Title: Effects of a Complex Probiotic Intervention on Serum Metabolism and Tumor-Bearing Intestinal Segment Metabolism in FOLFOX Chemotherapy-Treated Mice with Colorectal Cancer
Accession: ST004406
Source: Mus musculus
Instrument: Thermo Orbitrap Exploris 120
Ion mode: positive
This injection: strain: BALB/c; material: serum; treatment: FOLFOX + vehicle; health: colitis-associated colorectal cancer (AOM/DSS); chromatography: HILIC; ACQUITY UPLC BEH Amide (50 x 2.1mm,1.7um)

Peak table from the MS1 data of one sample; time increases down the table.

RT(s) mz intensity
163 178.086 6.0e5
163 199.101 3.0e5
163 221.018 2.3e5
163 182.075 2.0e5
163 288.180 2.0e5
163 279.134 1.7e5
163 252.102 1.5e5
163 205.044 1.3e5
163 252.052 1.2e5
163 116.107 1.1e5
163 232.118 1.1e5
163 176.066 1.0e5
163 255.119 1.0e5
163 170.129 9.0e4
163 236.074 7.6e4
163 205.061 7.0e4
164 87.100 1.2e6
164 260.074 5.8e5
164 230.070 4.2e5
164 117.048 3.6e5
164 244.079 3.0e5
164 276.048 2.5e5
164 260.053 2.0e5
164 214.092 1.9e5
164 301.143 1.5e5
164 223.084 1.4e5
164 223.108 1.1e5
164 249.037 9.3e4
164 337.143 8.3e4
164 228.196 7.8e4
164 80.049 7.2e4
164 143.995 6.5e4
164 204.086 6.1e4
164 76.076 6.0e4
164 74.071 5.7e4
164 192.040 5.1e4
164 293.078 4.8e4
164 130.086 1.3e6
164 394.114 6.3e5
164 186.112 6.2e5
164 233.063 4.9e5
164 172.097 2.8e5
164 237.098 2.4e5
164 152.071 2.1e5
164 191.082 1.5e5
164 287.092 1.4e5
164 353.088 1.3e5
164 378.137 9.6e4
164 371.099 9.4e4
164 428.099 7.3e4
164 433.031 7.2e4
164 183.076 6.3e4
165 179.005 2.4e6
165 150.112 1.1e6
165 220.108 8.6e5
165 411.050 7.1e5
165 427.024 6.4e5
165 128.071 2.4e5
165 243.984 2.2e5
165 184.058 2.1e5
165 610.054 2.1e5
165 280.069 1.9e5
165 264.095 1.6e5
165 259.958 1.5e5
165 274.165 1.4e5
165 442.998 1.3e5
165 449.005 1.2e5
165 228.010 1.2e5
165 218.092 1.2e5
165 162.076 1.1e5
165 626.027 9.1e4
165 122.071 8.3e4
165 277.089 8.2e4
165 464.979 6.0e4
165 124.087 4.8e4
166 276.180 2.7e6
166 108.056 8.1e5
166 231.134 3.0e5
166 146.081 3.0e5
166 323.000 1.6e5
166 129.102 1.3e5
166 113.071 1.1e5
166 85.076 8.4e4
166 322.004 6.2e4
166 70.029 4.9e4
166 306.030 4.7e4
166 230.139 3.1e6
166 181.028 1.2e6
166 158.067 1.1e6
166 173.071 5.9e5
166 89.071 5.0e5
166 190.097 4.0e5
166 253.116 3.3e5
166 110.071 3.1e5
166 168.063 2.2e5
166 416.250 2.0e5
166 307.026 1.7e5
166 393.118 1.5e5
166 158.129 1.5e5
166 409.091 1.5e5
